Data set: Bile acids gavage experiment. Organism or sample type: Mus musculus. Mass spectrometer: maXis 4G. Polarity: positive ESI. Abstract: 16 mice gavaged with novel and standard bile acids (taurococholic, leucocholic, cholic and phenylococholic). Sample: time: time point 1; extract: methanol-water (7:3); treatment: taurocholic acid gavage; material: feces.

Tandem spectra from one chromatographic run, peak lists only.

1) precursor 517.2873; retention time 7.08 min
MAJOR [over 30%]	515.3179
MINOR [up to 10%]	125.1023, 145.0301, 184.0742, 217.0369, 228.9714, 239.1262, 251.0227, 473.3023, 514.3268

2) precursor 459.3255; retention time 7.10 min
MAJOR [over 30%]	459.3307
MODERATE [10 to 30%]	107.0948, 165.0926, 177.1234, 191.1050, 397.2752, 398.2707, 457.2780
MINOR [up to 10%]	151.0803, 434.2559

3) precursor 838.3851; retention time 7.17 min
MAJOR [over 30%]	429.2954
MODERATE [10 to 30%]	430.3015, 431.3098, 447.3081, 838.3858
MINOR [up to 10%]	371.2869, 399.3199, 421.2348, 431.2650, 432.3128

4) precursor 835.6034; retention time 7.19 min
MAJOR [over 30%]	429.3086
MODERATE [10 to 30%]	430.3095, 447.3005
MINOR [up to 10%]	177.1264, 244.1331, 425.2672, 431.3236, 452.2553, 457.2926, 457.3296

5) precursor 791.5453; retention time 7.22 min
MAJOR [over 30%]	451.2716, 791.5451
MODERATE [10 to 30%]	359.2942, 415.2500, 433.2587, 452.2752
MINOR [up to 10%]	223.1680, 360.2935, 434.2617, 453.2754

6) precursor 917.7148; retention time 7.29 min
MAJOR [over 30%]	443.3462, 497.3639
MODERATE [10 to 30%]	444.3504, 498.3658, 539.2647
MINOR [up to 10%]	145.0833, 180.1015, 229.0464, 319.2262, 369.2542

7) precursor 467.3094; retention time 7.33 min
MAJOR [over 30%]	317.2456, 467.3092
MODERATE [10 to 30%]	155.0125, 194.1306, 318.2431
MINOR [up to 10%]	98.9886, 137.1343, 139.0835, 190.9657, 193.1189

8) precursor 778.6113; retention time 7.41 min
MAJOR [over 30%]	455.3347, 456.3338
MODERATE [10 to 30%]	346.2726
MINOR [up to 10%]	95.0866, 191.1286, 361.2276, 451.2538, 453.3182, 456.2836, 457.3286

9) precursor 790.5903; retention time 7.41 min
MAJOR [over 30%]	467.3106, 468.3114
MODERATE [10 to 30%]	346.2675, 466.3070
MINOR [up to 10%]	317.2399, 347.2716, 398.2319, 465.2136, 465.3026, 469.3178

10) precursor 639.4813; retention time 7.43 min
MAJOR [over 30%]	339.2191, 357.2282, 375.2417
MODERATE [10 to 30%]	358.2335, 376.2439, 639.4866
MINOR [up to 10%]	340.2221, 355.2459, 359.2346, 542.2531

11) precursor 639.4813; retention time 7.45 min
MAJOR [over 30%]	339.2163, 357.2294, 375.2396
MODERATE [10 to 30%]	331.2213, 340.2216, 358.2334, 639.4772
MINOR [up to 10%]	133.0855, 346.2659, 376.2498

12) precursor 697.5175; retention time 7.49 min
MAJOR [over 30%]	697.5176
MINOR [up to 10%]	117.0693, 127.0437, 223.0933, 239.0734, 267.9483, 323.2583, 640.3542, 656.1874, 695.5143

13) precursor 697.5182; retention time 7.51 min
MAJOR [over 30%]	697.5195
MINOR [up to 10%]	99.0535, 155.0757, 161.1205, 180.1200, 193.0704, 275.1825, 651.4044, 695.3900, 695.4863

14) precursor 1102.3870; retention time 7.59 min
MAJOR [over 30%]	644.0123
MODERATE [10 to 30%]	481.3670, 644.9986
MINOR [up to 10%]	481.3184, 482.3642, 483.3716, 643.8985, 646.0244, 930.2132, 941.8011

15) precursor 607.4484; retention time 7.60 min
MAJOR [over 30%]	337.2348, 607.4495
MODERATE [10 to 30%]	338.2337
MINOR [up to 10%]	203.1725, 209.1077, 293.2073, 295.1902, 335.2287, 355.2433, 545.1010

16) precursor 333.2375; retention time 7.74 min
MAJOR [over 30%]	91.0589, 240.2682
MODERATE [10 to 30%]	241.2729
MINOR [up to 10%]	92.0631, 93.0489, 220.8744

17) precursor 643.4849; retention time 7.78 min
MAJOR [over 30%]	333.2378
MODERATE [10 to 30%]	331.2245, 334.2380
MINOR [up to 10%]	148.0066, 161.1316, 191.1234, 217.1098, 335.1792, 335.2420, 526.2640

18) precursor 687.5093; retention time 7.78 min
MAJOR [over 30%]	333.2391, 334.2383, 377.2646
MODERATE [10 to 30%]	177.1137
MINOR [up to 10%]	117.0995, 347.2006, 378.2603, 379.1863, 414.3462, 685.4338

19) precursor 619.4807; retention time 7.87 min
MAJOR [over 30%]	148.0069, 333.2378, 539.9964
MODERATE [10 to 30%]	170.1012, 191.1328, 330.1420, 334.2410, 335.2577, 477.9916, 521.2744

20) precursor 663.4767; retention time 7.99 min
MAJOR [over 30%]	348.2855, 663.4845
MODERATE [10 to 30%]	175.1397, 335.2522, 337.2307, 349.2346, 349.2874, 622.0214
MINOR [up to 10%]	204.0781, 219.1322

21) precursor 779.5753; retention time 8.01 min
MAJOR [over 30%]	471.3416
MODERATE [10 to 30%]	331.2240, 470.3314, 472.3489
MINOR [up to 10%]	103.0802, 133.0885, 161.1214, 205.1449, 282.2775, 335.2504

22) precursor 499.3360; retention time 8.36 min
MAJOR [over 30%]	499.3376
MINOR [up to 10%]	159.0861, 173.0169, 181.0845, 237.1151, 261.0201, 276.1366, 315.2520, 496.9420, 497.3560

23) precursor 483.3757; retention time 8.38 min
MAJOR [over 30%]	483.3779
MINOR [up to 10%]	122.0358, 165.0899, 194.1302, 287.1183, 321.2748, 337.2093, 454.3735, 481.3156, 481.3687

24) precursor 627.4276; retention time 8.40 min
MAJOR [over 30%]	325.2099
MODERATE [10 to 30%]	326.2175, 349.2095
MINOR [up to 10%]	177.1110, 200.1423, 253.1676, 319.1990, 337.2635, 377.1443, 526.2581

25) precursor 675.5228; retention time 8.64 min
MAJOR [over 30%]	335.2549, 363.2511
MODERATE [10 to 30%]	336.2588, 364.2495
MINOR [up to 10%]	133.0896, 147.1055, 177.1137, 333.2417, 337.2753, 635.3987

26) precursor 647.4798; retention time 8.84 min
MAJOR [over 30%]	337.2338
MODERATE [10 to 30%]	333.2386, 338.2326, 647.4785
MINOR [up to 10%]	124.1233, 133.0863, 177.1172, 401.2528, 519.3038, 645.4418

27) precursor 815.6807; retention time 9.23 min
MAJOR [over 30%]	184.0745
MODERATE [10 to 30%]	103.0791, 133.0864, 177.1147, 179.1142, 191.1275, 199.0962, 203.1632, 205.1440, 227.1240

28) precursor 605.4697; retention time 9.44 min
MAJOR [over 30%]	307.2217, 605.4760
MODERATE [10 to 30%]	308.2313, 321.2417
MINOR [up to 10%]	158.9713, 200.9498, 240.9189, 322.2403, 391.3320, 469.3633

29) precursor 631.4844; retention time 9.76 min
MAJOR [over 30%]	321.2411, 333.2397
MODERATE [10 to 30%]	158.9674, 226.9550, 322.2389, 334.2398, 631.4817
MINOR [up to 10%]	243.0553, 293.1749, 629.4095

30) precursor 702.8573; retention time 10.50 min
MAJOR [over 30%]	158.9661, 226.9500
MODERATE [10 to 30%]	177.1151, 215.1443, 227.9541, 362.9279, 389.2537
MINOR [up to 10%]	447.2923, 505.3240, 679.4634

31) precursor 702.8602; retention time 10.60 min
MAJOR [over 30%]	226.9514
MODERATE [10 to 30%]	233.1742, 362.9253
MINOR [up to 10%]	90.9814, 115.0783, 132.9959, 389.2461, 429.3315, 621.4049, 680.4542

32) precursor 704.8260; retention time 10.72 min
MAJOR [over 30%]	226.9530, 362.9183, 430.9156
MODERATE [10 to 30%]	117.0994, 175.1382, 177.1119, 233.1764, 389.2445, 447.3037, 563.3699

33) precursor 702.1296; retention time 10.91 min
MAJOR [over 30%]	226.9515, 362.9254, 430.9094
MODERATE [10 to 30%]	158.9635, 175.1323, 186.1243, 298.8744, 447.3012, 565.2928, 679.4481

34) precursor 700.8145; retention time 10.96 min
MAJOR [over 30%]	226.9515, 362.9282, 430.9116
MODERATE [10 to 30%]	175.1311, 294.9390
MINOR [up to 10%]	165.0567, 193.0881, 416.9258, 431.8847, 697.6484

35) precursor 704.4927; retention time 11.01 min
MAJOR [over 30%]	158.9653, 226.9507
MODERATE [10 to 30%]	233.1724, 362.9250
MINOR [up to 10%]	123.0431, 162.0493, 227.1234, 294.9266, 447.2885, 701.5507

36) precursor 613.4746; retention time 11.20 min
MAJOR [over 30%]	613.4775
MODERATE [10 to 30%]	135.0063, 270.9744
MINOR [up to 10%]	158.9677, 210.0870, 226.9508, 273.1054, 283.2594, 311.1523, 478.0835

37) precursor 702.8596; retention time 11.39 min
MAJOR [over 30%]	226.9500
MODERATE [10 to 30%]	158.9651, 362.9205
MINOR [up to 10%]	90.9825, 162.0529, 227.9557, 237.1118, 281.1375, 294.9309, 295.1469

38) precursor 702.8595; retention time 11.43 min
MAJOR [over 30%]	226.9907
MODERATE [10 to 30%]	158.9911, 362.9860
MINOR [up to 10%]	90.9992, 135.0283, 187.1525, 377.2865, 430.9757, 447.3741, 498.9867

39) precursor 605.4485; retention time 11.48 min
MAJOR [over 30%]	191.0616, 193.1163, 200.9860, 219.1725, 251.1595, 279.1921, 289.0971, 325.2157, 325.2657, 359.2559

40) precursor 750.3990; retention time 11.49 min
MAJOR [over 30%]	709.4918, 710.4905, 711.4874
MODERATE [10 to 30%]	135.0251, 271.0204, 712.4881
MINOR [up to 10%]	129.1161, 158.9887, 191.1633, 311.0561

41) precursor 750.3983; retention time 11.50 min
MAJOR [over 30%]	709.6047, 710.5993, 711.6053
MODERATE [10 to 30%]	227.0145, 271.0612, 712.5999
MINOR [up to 10%]	135.0491, 195.1231, 283.2466, 292.2514

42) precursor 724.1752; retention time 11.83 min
MAJOR [over 30%]	685.6555
MODERATE [10 to 30%]	135.0480, 157.1566, 175.1898, 186.1905, 215.2106, 227.0254, 503.4711, 621.6141, 686.6580

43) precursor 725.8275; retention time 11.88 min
MAJOR [over 30%]	685.6537, 686.6572
MODERATE [10 to 30%]	227.0297, 313.3008, 409.4081, 563.5601, 687.6750, 723.7626
MINOR [up to 10%]	181.1456, 255.1954

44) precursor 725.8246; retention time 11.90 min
MAJOR [over 30%]	685.6553, 686.6637
MODERATE [10 to 30%]	687.6675
MINOR [up to 10%]	237.1829, 302.3100, 351.2911, 363.0318, 430.4346, 621.6249, 723.7769

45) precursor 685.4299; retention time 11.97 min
MAJOR [over 30%]	685.6552

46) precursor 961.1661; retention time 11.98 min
MAJOR [over 30%]	227.0270, 295.0365, 295.2486
MODERATE [10 to 30%]	295.2055, 296.2501, 297.2322, 297.2688
MINOR [up to 10%]	296.2079, 301.2649, 686.6735

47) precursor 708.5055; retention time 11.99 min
MAJOR [over 30%]	495.4237, 551.5070, 552.5075, 607.5894, 608.5931, 663.6660, 664.6735
MODERATE [10 to 30%]	227.0342, 496.4341, 665.6702

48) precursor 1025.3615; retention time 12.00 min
MAJOR [over 30%]	227.0258, 365.2544, 365.3109, 367.2886
MODERATE [10 to 30%]	363.0454, 363.2903, 363.3644, 364.2942, 365.3463, 367.3285

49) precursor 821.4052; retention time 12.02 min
MAJOR [over 30%]	685.6555, 686.6614
MODERATE [10 to 30%]	271.0631, 687.6578
MINOR [up to 10%]	163.0475, 343.3391, 373.3342, 415.1261, 685.5737, 819.8351

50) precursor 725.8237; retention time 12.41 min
MAJOR [over 30%]	685.6540, 686.6545
MODERATE [10 to 30%]	687.6605
MINOR [up to 10%]	221.2111, 273.2755, 307.2413, 313.2975, 421.3471, 593.4326, 679.6782

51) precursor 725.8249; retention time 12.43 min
MAJOR [over 30%]	685.6541, 686.6609
MODERATE [10 to 30%]	227.0226, 687.6498
MINOR [up to 10%]	117.1340, 133.1319, 181.1405, 271.0593, 367.2981, 683.6653

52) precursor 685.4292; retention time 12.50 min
MAJOR [over 30%]	95.1214, 165.1408, 181.1453, 193.1403, 197.1388, 251.2009, 295.2129, 351.2321, 352.2938, 683.7947

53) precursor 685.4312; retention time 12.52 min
MAJOR [over 30%]	133.1259, 173.0852, 199.0208, 227.0226, 237.1817, 300.2248, 309.2632, 325.2692, 433.3100, 683.8485

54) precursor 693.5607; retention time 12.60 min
MAJOR [over 30%]	123.0785, 134.1270, 177.0992, 251.2210, 267.1446, 364.3700, 383.3177, 395.2240, 421.3721, 478.4197

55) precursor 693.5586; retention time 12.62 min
MAJOR [over 30%]	223.1439, 259.2356, 261.1357, 311.3338, 323.2325, 323.2705, 351.2641, 353.3506, 393.2618, 691.7120

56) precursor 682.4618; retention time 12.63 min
MAJOR [over 30%]	150.1089, 164.1558, 176.1121, 227.0067, 271.0414, 289.2279, 343.3002, 397.2727, 413.3484, 663.6458

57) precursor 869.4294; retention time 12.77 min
MAJOR [over 30%]	226.9914
MODERATE [10 to 30%]	91.0001, 158.9949, 295.2095, 597.5853
MINOR [up to 10%]	133.1132, 229.0072, 271.0301, 291.1691, 294.9915

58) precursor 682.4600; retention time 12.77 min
MAJOR [over 30%]	137.0877, 244.7227, 272.0382, 340.1395, 483.2656, 495.3419, 607.4972, 615.5981, 663.5392, 663.5949

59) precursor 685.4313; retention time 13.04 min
MAJOR [over 30%]	117.1003, 137.0130, 163.0073, 251.1339, 275.1698, 279.1267, 288.1035, 352.8252, 357.2082, 466.2032

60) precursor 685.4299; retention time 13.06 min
MAJOR [over 30%]	157.1127, 161.0983, 216.9307, 221.1253, 226.9597, 273.1455, 277.1096, 311.1479, 342.0737, 535.3879

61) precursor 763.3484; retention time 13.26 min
MAJOR [over 30%]	216.9222, 226.9517
MODERATE [10 to 30%]	158.9676, 218.9212, 294.9393, 352.8953, 354.8923
MINOR [up to 10%]	148.9312, 336.9370, 420.8801

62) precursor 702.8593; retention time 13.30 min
MAJOR [over 30%]	226.9520
MODERATE [10 to 30%]	158.9662, 362.9258
MINOR [up to 10%]	227.9564, 228.9557, 294.9380, 430.9160

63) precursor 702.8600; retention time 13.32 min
MAJOR [over 30%]	226.9521
MODERATE [10 to 30%]	158.9661, 362.9230
MINOR [up to 10%]	90.9817, 200.9540, 227.9539, 228.9523, 294.9376, 430.9153, 431.9112
